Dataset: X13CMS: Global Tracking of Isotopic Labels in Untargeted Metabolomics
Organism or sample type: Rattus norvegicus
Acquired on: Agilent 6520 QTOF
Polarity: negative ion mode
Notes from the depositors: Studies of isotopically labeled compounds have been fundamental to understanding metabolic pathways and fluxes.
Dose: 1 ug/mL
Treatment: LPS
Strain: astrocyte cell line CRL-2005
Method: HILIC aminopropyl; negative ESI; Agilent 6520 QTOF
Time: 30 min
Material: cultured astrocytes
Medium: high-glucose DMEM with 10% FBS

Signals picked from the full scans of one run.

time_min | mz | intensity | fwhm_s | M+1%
10.79 | 188.035 | 6.1e3 | 68 | -
10.80 | 297.121 | 7.2e3 | 5 | -
10.80 | 281.133 | 2.9e3 | 8 | -
10.82 | 288.103 | 4.0e3 | 35 | -
10.85 | 320.079 | 4.1e3 | 51 | -
10.85 | 313.121 | 3.4e3 | 65 | -
10.86 | 321.079 | 3.5e3 | 11 | -
10.88 | 298.140 | 3.1e3 | 20 | -
10.89 | 230.045 | 5.9e3 | 131 | -
10.93 | 360.113 | 1.4e4 | 73 | -
10.94 | 151.045 | 4.0e3 | 78 | -
10.96 | 376.130 | 4.8e3 | 62 | -
10.97 | 177.032 | 5.0e3 | 8 | -
10.97 | 396.096 | 4.7e3 | 37 | -
10.99 | 100.039 | 8.7e3 | 74 | -
11.00 | 330.113 | 7.5e3 | 72 | -
11.00 | 451.135 | 3.3e3 | 7 | -
11.02 | 297.131 | 6.1e3 | 16 | -
11.04 | 411.145 | 8.0e3 | 83 | -
11.04 | 147.055 | 6.3e3 | 5 | -
11.07 | 545.147 | 3.1e3 | 38 | -
11.08 | 460.146 | 6.0e3 | 64 | -
11.08 | 300.086 | 3.5e3 | 7 | -
11.10 | 214.055 | 3.3e3 | 67 | -
11.10 | 309.111 | 2.8e3 | 32 | -
11.14 | 451.133 | 4.6e3 | 69 | -
11.16 | 363.100 | 6.7e3 | 64 | -
11.16 | 236.090 | 4.9e3 | 66 | -
11.16 | 331.120 | 3.6e3 | 91 | -
11.18 | 297.093 | 8.9e3 | 38 | -
11.18 | 300.091 | 3.4e3 | 12 | -
11.19 | 147.059 | 7.7e3 | 42 | -
11.19 | 304.148 | 2.7e3 | 27 | -
11.21 | 600.183 | 4.2e3 | 46 | -
11.22 | 136.044 | 1.0e4 | 5 | -
11.24 | 353.135 | 5.6e3 | 52 | -
11.24 | 288.093 | 3.1e3 | 8 | -
11.25 | 274.065 | 3.6e3 | 12 | -
11.27 | 321.106 | 4.8e3 | 8 | -
11.29 | 362.115 | 4.8e3 | 89 | -
11.29 | 323.105 | 4.1e3 | 67 | -
11.29 | 288.086 | 3.3e3 | 11 | -
11.30 | 297.132 | 5.1e3 | 6 | -
11.30 | 311.098 | 4.2e3 | 65 | -
11.32 | 300.087 | 3.6e3 | 10 | -
11.32 | 341.119 | 2.9e3 | 50 | -
11.33 | 177.027 | 8.0e3 | 51 | -
11.33 | 274.070 | 4.0e3 | 11 | -
11.35 | 388.164 | 9.0e3 | 61 | -
11.35 | 380.150 | 2.8e3 | 53 | -
11.38 | 377.144 | 6.3e3 | 61 | -
11.38 | 101.056 | 4.8e3 | 63 | -
11.38 | 882.293 | 3.1e3 | 36 | -
11.39 | 284.081 | 6.2e3 | 31 | -
11.39 | 286.096 | 2.9e3 | 37 | -
11.41 | 504.169 | 3.7e3 | 50 | -
11.41 | 644.204 | 3.5e3 | 44 | -
11.43 | 320.158 | 1.3e4 | 52 | -
11.43 | 379.149 | 1.1e4 | 58 | -
11.43 | 385.145 | 6.6e3 | 47 | -
11.43 | 321.110 | 6.1e3 | 31 | -
11.43 | 373.132 | 5.1e3 | 62 | -
11.43 | 396.149 | 4.2e3 | 11 | -
11.43 | 532.132 | 3.4e3 | 38 | -
11.43 | 428.174 | 2.9e3 | 70 | -
11.44 | 339.119 | 1.4e4 | 28 | -
11.44 | 415.151 | 1.1e4 | 56 | 33
11.44 | 515.184 | 1.0e4 | 45 | 34
11.44 | 205.087 | 9.3e3 | 53 | -
11.44 | 404.136 | 6.3e3 | 63 | -
11.44 | 321.155 | 4.2e3 | 48 | -
11.44 | 166.067 | 3.8e3 | 8 | -
11.46 | 342.146 | 1.4e4 | 151 | 26
11.46 | 655.220 | 1.4e4 | 41 | 42
11.46 | 194.068 | 6.6e3 | 56 | -
11.47 | 445.128 | 7.6e3 | 44 | -
11.47 | 157.006 | 3.3e3 | 6 | -
11.47 | 409.175 | 2.5e3 | 37 | -
11.49 | 587.170 | 1.1e4 | 33 | -
11.49 | 368.158 | 4.7e3 | 62 | 34
11.49 | 419.139 | 4.4e3 | 52 | -
11.49 | 300.085 | 3.7e3 | 8 | -
11.49 | 671.196 | 3.7e3 | 39 | 45
11.49 | 340.119 | 3.6e3 | 29 | -
11.49 | 377.057 | 3.1e3 | 29 | -
11.49 | 813.240 | 3.1e3 | 33 | -
11.50 | 384.146 | 9.2e3 | 61 | -
11.50 | 881.290 | 5.7e3 | 38 | -
11.50 | 316.160 | 4.4e3 | 22 | -
11.50 | 431.159 | 4.1e3 | 47 | -
11.50 | 274.073 | 3.7e3 | 18 | -
11.50 | 791.258 | 2.9e3 | 24 | -
11.52 | 361.103 | 1.4e4 | 39 | -
11.52 | 306.062 | 6.2e3 | 36 | -
11.52 | 405.132 | 3.5e3 | 85 | -
11.52 | 447.135 | 2.5e3 | 32 | -
11.54 | 418.136 | 1.5e4 | 50 | -
11.54 | 588.175 | 4.0e3 | 32 | -
11.54 | 315.100 | 3.1e3 | 8 | -
11.55 | 202.109 | 7.0e3 | 69 | -
11.58 | 376.131 | 3.2e3 | 10 | -
11.60 | 142.065 | 3.3e3 | 43 | -
11.61 | 286.098 | 3.2e3 | 73 | -
11.63 | 300.082 | 4.2e3 | 27 | -
11.63 | 396.143 | 3.8e3 | 13 | -
11.66 | 301.153 | 5.1e3 | 39 | -
11.66 | 122.038 | 2.7e3 | 57 | -
11.66 | 387.190 | 2.6e3 | 9 | -
11.71 | 217.058 | 5.4e3 | 65 | -
11.71 | 157.008 | 3.5e3 | 18 | -
11.74 | 288.086 | 2.9e3 | 53 | -
11.75 | 387.200 | 3.0e3 | 10 | -
11.75 | 73.030 | 2.6e3 | 172 | -
11.77 | 226.070 | 2.8e3 | 74 | -
11.79 | 311.100 | 3.8e3 | 8 | -
11.79 | 159.088 | 3.2e3 | 57 | -
11.80 | 346.125 | 4.3e3 | 54 | -
11.80 | 274.069 | 3.8e3 | 10 | -
11.83 | 225.064 | 1.2e4 | 89 | -
11.86 | 582.199 | 3.8e3 | 39 | -
11.88 | 131.068 | 5.6e3 | 8 | -
11.89 | 201.122 | 9.0e3 | 67 | -
11.89 | 311.107 | 3.3e3 | 9 | -
11.89 | 396.095 | 2.7e3 | 27 | -
11.91 | 253.214 | 2.5e3 | 227 | -
11.93 | 281.246 | 5.1e3 | 341 | -
11.93 | 387.203 | 3.0e3 | 39 | -
11.94 | 167.019 | 3.2e3 | 43 | -
11.96 | 560.217 | 3.1e3 | 61 | -
11.96 | 309.110 | 3.0e3 | 25 | -
11.97 | 235.072 | 1.0e4 | 71 | -
11.97 | 168.016 | 3.6e3 | 24 | -
11.99 | 345.119 | 3.7e3 | 49 | -
12.02 | 274.064 | 4.0e3 | 35 | -
12.04 | 157.004 | 3.4e3 | 14 | -
12.04 | 168.017 | 3.2e3 | 32 | -
12.14 | 152.001 | 1.4e4 | 49 | -
12.14 | 335.133 | 6.9e3 | 10 | -
12.14 | 303.144 | 3.6e3 | 30 | -
12.16 | 156.002 | 4.3e3 | 246 | -
12.18 | 357.134 | 4.4e3 | 66 | 37
12.21 | 95.980 | 3.4e3 | 116 | -
12.24 | 172.956 | 5.9e3 | 84 | -
12.24 | 226.065 | 2.5e3 | 12 | -
12.25 | 346.129 | 2.5e3 | 22 | -
12.27 | 256.234 | 1.4e4 | 361 | -
12.27 | 311.119 | 3.2e3 | 5 | 33
12.27 | 315.136 | 3.2e3 | 5 | -
12.27 | 330.110 | 2.6e3 | 11 | -
12.29 | 76.970 | 1.1e4 | 182 | -
12.29 | 214.065 | 4.9e3 | 53 | -
12.32 | 335.139 | 6.4e3 | 8 | -
12.32 | 244.103 | 3.2e3 | 45 | -
12.32 | 352.142 | 2.6e3 | 6 | -
12.35 | 131.063 | 1.0e4 | 10 | -
12.35 | 227.076 | 3.2e3 | 56 | -
12.35 | 442.159 | 2.9e3 | 119 | -
12.38 | 271.086 | 6.8e3 | 217 | -
12.39 | 301.094 | 1.1e4 | 56 | -
12.39 | 454.145 | 2.9e3 | 44 | -
12.41 | 99.007 | 4.6e3 | 101 | -
12.41 | 211.063 | 3.4e3 | 155 | -
12.43 | 315.142 | 3.5e3 | 37 | -
12.44 | 284.265 | 8.4e3 | 352 | -
12.44 | 269.122 | 6.5e3 | 51 | -
12.46 | 509.180 | 4.7e3 | 46 | 30
12.46 | 219.075 | 3.8e3 | 48 | -
12.49 | 152.041 | 7.9e3 | 58 | -
12.49 | 227.199 | 3.2e3 | 234 | -
12.55 | 618.267 | 3.6e3 | 39 | -
12.57 | 317.138 | 4.5e3 | 35 | -
12.58 | 190.051 | 2.6e3 | 31 | -
12.60 | 465.217 | 7.2e3 | 46 | -
12.60 | 640.249 | 2.5e3 | 40 | -
12.63 | 749.335 | 2.6e3 | 33 | -
12.64 | 284.113 | 7.0e3 | 38 | -
12.64 | 567.230 | 3.6e3 | 30 | -
12.64 | 305.093 | 3.0e3 | 33 | -
12.68 | 80.916 | 1.4e4 | 59 | -
12.68 | 329.108 | 7.0e3 | 46 | -
12.68 | 318.125 | 3.8e3 | 38 | -
12.69 | 545.247 | 6.8e3 | 30 | -
12.71 | 78.919 | 1.5e4 | 58 | -
12.71 | 330.106 | 3.6e3 | 37 | -
12.71 | 350.090 | 3.0e3 | 26 | -
12.71 | 589.212 | 2.7e3 | 31 | -
12.72 | 258.981 | 6.6e3 | 97 | 14
12.74 | 436.161 | 9.1e3 | 35 | 21
12.74 | 676.315 | 5.7e3 | 27 | -
12.74 | 341.107 | 3.5e3 | 15 | -
12.76 | 698.297 | 3.7e3 | 28 | -
12.77 | 132.065 | 4.2e3 | 58 | -
12.77 | 785.400 | 2.8e3 | 26 | -
12.79 | 332.105 | 1.1e4 | 38 | -
12.80 | 297.134 | 6.4e3 | 27 | 32
12.82 | 201.037 | 4.8e3 | 38 | -
12.82 | 654.333 | 4.2e3 | 29 | 30
12.82 | 125.020 | 4.0e3 | 39 | -
12.82 | 286.100 | 2.8e3 | 70 | -
12.83 | 392.197 | 8.3e3 | 36 | 21
12.83 | 299.088 | 5.6e3 | 8 | -
12.83 | 263.047 | 2.9e3 | 16 | -
12.83 | 282.114 | 2.5e3 | 24 | -
12.85 | 44.999 | 3.3e3 | 184 | -
12.88 | 513.200 | 5.0e3 | 45 | -
12.89 | 435.291 | 2.6e3 | 68 | 46
12.91 | 472.169 | 4.1e3 | 36 | 28
12.94 | 450.154 | 3.7e3 | 25 | 24
12.94 | 319.089 | 2.7e3 | 29 | -
12.96 | 103.039 | 1.3e4 | 56 | 8
12.96 | 263.051 | 3.4e3 | 9 | -
12.96 | 514.277 | 3.0e3 | 99 | -
12.97 | 372.141 | 2.7e3 | 14 | -
12.99 | 87.009 | 4.9e3 | 74 | -
12.99 | 581.223 | 3.4e3 | 22 | 37
13.07 | 263.054 | 2.5e3 | 11 | -
13.15 | 237.013 | 4.0e3 | 38 | -
13.22 | 420.107 | 4.2e3 | 12 | -
13.27 | 260.981 | 4.6e3 | 83 | -
13.30 | 382.127 | 2.6e3 | 129 | -
13.46 | 222.051 | 3.2e3 | 33 | -
13.58 | 546.087 | 5.4e3 | 73 | -
13.62 | 281.085 | 4.1e3 | 82 | -
13.68 | 359.106 | 4.8e3 | 17 | -
13.68 | 560.244 | 3.6e3 | 63 | -
13.68 | 675.159 | 2.8e3 | 71 | -
13.72 | 488.133 | 6.4e3 | 68 | -
13.72 | 618.202 | 3.1e3 | 63 | -
13.74 | 806.227 | 5.4e3 | 67 | -
13.74 | 225.993 | 4.4e3 | 72 | -
13.74 | 677.156 | 2.8e3 | 72 | -
13.76 | 619.198 | 8.2e3 | 64 | -
13.77 | 559.242 | 1.4e4 | 62 | -
13.77 | 428.173 | 4.8e3 | 62 | 26
13.79 | 691.312 | 6.2e3 | 62 | -
13.79 | 112.050 | 2.7e3 | 117 | -
13.80 | 298.110 | 6.3e3 | 65 | -
13.80 | 561.240 | 5.3e3 | 65 | 29
13.82 | 617.200 | 1.2e4 | 65 | -
13.82 | 879.337 | 1.1e4 | 61 | 35
13.82 | 167.047 | 8.2e3 | 13 | -
13.83 | 692.308 | 8.8e3 | 60 | -
13.83 | 1083.516 | 3.2e3 | 54 | -
13.83 | 115.053 | 3.1e3 | 8 | -
13.83 | 242.174 | 2.6e3 | 35 | -
13.83 | 1141.474 | 2.6e3 | 52 | 55
13.83 | 372.145 | 2.5e3 | 47 | -
13.87 | 808.224 | 5.5e3 | 67 | -
13.88 | 357.061 | 1.5e4 | 69 | -
13.88 | 377.082 | 1.2e4 | 112 | -
13.88 | 356.068 | 3.3e3 | 66 | -
13.90 | 486.132 | 8.8e3 | 67 | -
13.91 | 261.123 | 4.0e3 | 15 | -
13.94 | 294.116 | 5.3e3 | 37 | -
13.96 | 102.055 | 8.3e3 | 103 | -
13.96 | 223.995 | 7.3e3 | 73 | -
13.96 | 379.079 | 4.7e3 | 112 | 18
13.97 | 219.037 | 4.7e3 | 75 | -
13.97 | 359.061 | 2.6e3 | 13 | -
14.01 | 371.052 | 2.9e3 | 146 | -
14.02 | 344.092 | 3.0e3 | 10 | -
14.05 | 169.037 | 2.8e3 | 62 | -
14.07 | 544.090 | 5.4e3 | 75 | -
14.12 | 372.149 | 2.9e3 | 50 | -
14.16 | 283.951 | 3.9e3 | 81 | -
14.19 | 415.019 | 4.3e3 | 83 | -
14.21 | 194.987 | 2.5e3 | 215 | -
14.22 | 777.441 | 2.7e3 | 14 | 53
14.24 | 214.028 | 5.3e3 | 24 | -
14.24 | 413.022 | 4.2e3 | 81 | 14
14.24 | 303.050 | 3.0e3 | 25 | -
14.26 | 188.090 | 2.6e3 | 59 | -
14.29 | 115.057 | 4.9e3 | 61 | -
14.29 | 751.426 | 4.8e3 | 14 | 47
14.29 | 281.954 | 3.5e3 | 81 | -
14.30 | 621.297 | 4.1e3 | 21 | 38
14.30 | 272.088 | 3.5e3 | 26 | -
14.32 | 267.071 | 6.5e3 | 27 | 20
14.32 | 275.100 | 3.8e3 | 22 | -
14.32 | 365.069 | 2.6e3 | 58 | -
14.33 | 599.313 | 1.3e4 | 14 | 35
14.35 | 214.030 | 4.8e3 | 18 | -
14.37 | 330.078 | 2.7e3 | 31 | -
14.38 | 619.280 | 5.1e3 | 23 | 36
14.44 | 228.159 | 2.6e3 | 28 | -
14.46 | 595.283 | 2.6e3 | 18 | 32
14.47 | 275.098 | 3.5e3 | 12 | -
14.47 | 219.041 | 3.0e3 | 14 | -
14.49 | 124.994 | 3.5e3 | 25 | -
14.51 | 836.534 | 7.7e3 | 19 | 49
14.51 | 604.322 | 6.9e3 | 16 | 35
14.51 | 838.547 | 3.8e3 | 17 | 41
14.52 | 834.519 | 9.2e3 | 18 | 53
14.52 | 571.283 | 5.9e3 | 14 | 39
14.52 | 832.504 | 3.0e3 | 18 | 57
14.54 | 810.520 | 8.2e3 | 19 | 47
14.54 | 808.504 | 4.9e3 | 18 | 52
14.54 | 279.079 | 2.8e3 | 23 | -
14.55 | 52.981 | 3.7e3 | 82 | -
14.57 | 812.534 | 4.5e3 | 18 | -
14.62 | 788.533 | 6.5e3 | 19 | -
14.62 | 569.267 | 5.4e3 | 15 | -
14.63 | 241.116 | 8.7e3 | 33 | -
14.63 | 250.041 | 3.7e3 | 36 | -
14.63 | 219.044 | 3.0e3 | 8 | -
14.65 | 98.966 | 7.7e3 | 101 | -
14.66 | 277.090 | 3.0e3 | 28 | -
14.66 | 789.537 | 2.8e3 | 20 | -
14.68 | 760.504 | 8.7e3 | 19 | 44
14.68 | 784.503 | 3.5e3 | 20 | -
14.68 | 273.125 | 2.8e3 | 10 | -
14.69 | 759.492 | 3.9e3 | 18 | -
14.69 | 279.082 | 3.4e3 | 23 | -
14.71 | 309.109 | 5.4e3 | 44 | -
14.72 | 216.079 | 7.1e3 | 21 | -
14.74 | 758.490 | 8.4e3 | 18 | -
14.74 | 330.078 | 3.7e3 | 33 | -
14.76 | 304.059 | 4.0e3 | 49 | -
14.76 | 312.092 | 3.1e3 | 29 | 35
14.76 | 347.085 | 2.8e3 | 37 | -
14.76 | 229.133 | 2.5e3 | 34 | -
14.77 | 108.901 | 4.2e3 | 53 | -
14.77 | 389.036 | 2.6e3 | 32 | -
14.79 | 308.112 | 1.4e4 | 49 | -
14.79 | 209.004 | 3.9e3 | 38 | -
14.79 | 732.474 | 3.9e3 | 15 | 49
14.80 | 250.040 | 3.5e3 | 16 | -
14.80 | 150.032 | 3.5e3 | 39 | -
14.80 | 134.893 | 3.2e3 | 109 | -
14.82 | 344.089 | 1.1e4 | 41 | -
14.82 | 388.131 | 5.3e3 | 127 | -
14.82 | 390.125 | 3.2e3 | 62 | -
14.82 | 110.898 | 3.1e3 | 58 | -
14.83 | 207.008 | 5.3e3 | 32 | -
14.83 | 290.064 | 2.7e3 | 17 | -
14.85 | 331.100 | 3.7e3 | 31 | -
14.85 | 265.002 | 3.3e3 | 58 | -
14.87 | 333.092 | 1.0e4 | 177 | -
14.87 | 331.180 | 3.5e3 | 16 | -
14.87 | 125.000 | 2.7e3 | 4 | -
14.87 | 329.098 | 2.7e3 | 22 | -
14.88 | 152.022 | 1.0e4 | 25 | -
14.88 | 288.065 | 6.5e3 | 39 | -
14.90 | 391.119 | 1.1e4 | 51 | -
14.91 | 220.052 | 1.4e4 | 60 | -
14.91 | 132.953 | 4.3e3 | 61 | -
14.91 | 274.050 | 4.2e3 | 48 | -
14.91 | 228.042 | 3.9e3 | 74 | -
14.91 | 219.045 | 2.9e3 | 9 | -
14.91 | 349.915 | 2.5e3 | 8 | -
14.93 | 130.956 | 1.1e4 | 64 | -
14.93 | 74.941 | 2.7e3 | 29 | -
14.94 | 154.020 | 2.9e3 | 23 | -
14.94 | 583.745 | 2.5e3 | 8 | -
14.96 | 330.995 | 2.9e3 | 16 | -
14.97 | 208.932 | 1.4e4 | 8 | -
14.97 | 210.928 | 6.8e3 | 10 | -
14.97 | 72.943 | 5.7e3 | 29 | -
15.02 | 532.606 | 3.8e3 | 8 | -
15.04 | 469.161 | 3.1e3 | 9 | -
15.04 | 195.974 | 2.8e3 | 8 | -
15.05 | 140.974 | 4.6e3 | 10 | -
15.05 | 87.972 | 4.3e3 | 11 | -
15.05 | 531.607 | 4.0e3 | 9 | -
15.05 | 390.706 | 3.9e3 | 13 | -
15.05 | 70.946 | 3.8e3 | 12 | -
15.05 | 195.976 | 3.0e3 | 8 | -
15.05 | 530.609 | 3.0e3 | 8 | -
15.05 | 497.673 | 2.8e3 | 10 | -
15.07 | 566.578 | 5.0e3 | 12 | -
15.07 | 291.206 | 4.9e3 | 46 | -
15.07 | 142.972 | 4.5e3 | 9 | -
15.07 | 214.835 | 4.2e3 | 14 | -
15.07 | 274.789 | 3.7e3 | 11 | -
15.07 | 664.066 | 3.0e3 | 9 | -
15.07 | 863.480 | 3.0e3 | 10 | -
15.08 | 564.580 | 1.3e4 | 11 | -
15.08 | 440.676 | 1.1e4 | 11 | -
15.08 | 448.664 | 8.4e3 | 12 | -
15.08 | 167.988 | 7.8e3 | 9 | -
15.08 | 508.619 | 4.5e3 | 12 | -
15.08 | 319.237 | 4.1e3 | 43 | -
15.08 | 531.709 | 4.0e3 | 11 | -
15.08 | 473.751 | 3.6e3 | 12 | -
15.08 | 169.985 | 3.3e3 | 8 | -
15.08 | 89.969 | 3.3e3 | 9 | -
15.08 | 533.605 | 3.3e3 | 8 | -
15.08 | 879.467 | 2.9e3 | 6 | -
15.10 | 506.622 | 1.3e4 | 12 | -
15.10 | 330.751 | 1.1e4 | 13 | -
15.10 | 388.709 | 1.1e4 | 12 | -
15.10 | 382.718 | 9.9e3 | 12 | -
15.10 | 498.634 | 8.7e3 | 11 | -
15.10 | 789.463 | 8.1e3 | 11 | -
15.10 | 183.962 | 6.1e3 | 18 | -
15.10 | 299.878 | 5.8e3 | 13 | -
15.10 | 239.922 | 5.6e3 | 12 | -
15.10 | 556.593 | 5.5e3 | 11 | -
15.10 | 591.662 | 5.4e3 | 11 | -
15.10 | 79.957 | 5.3e3 | 28 | -
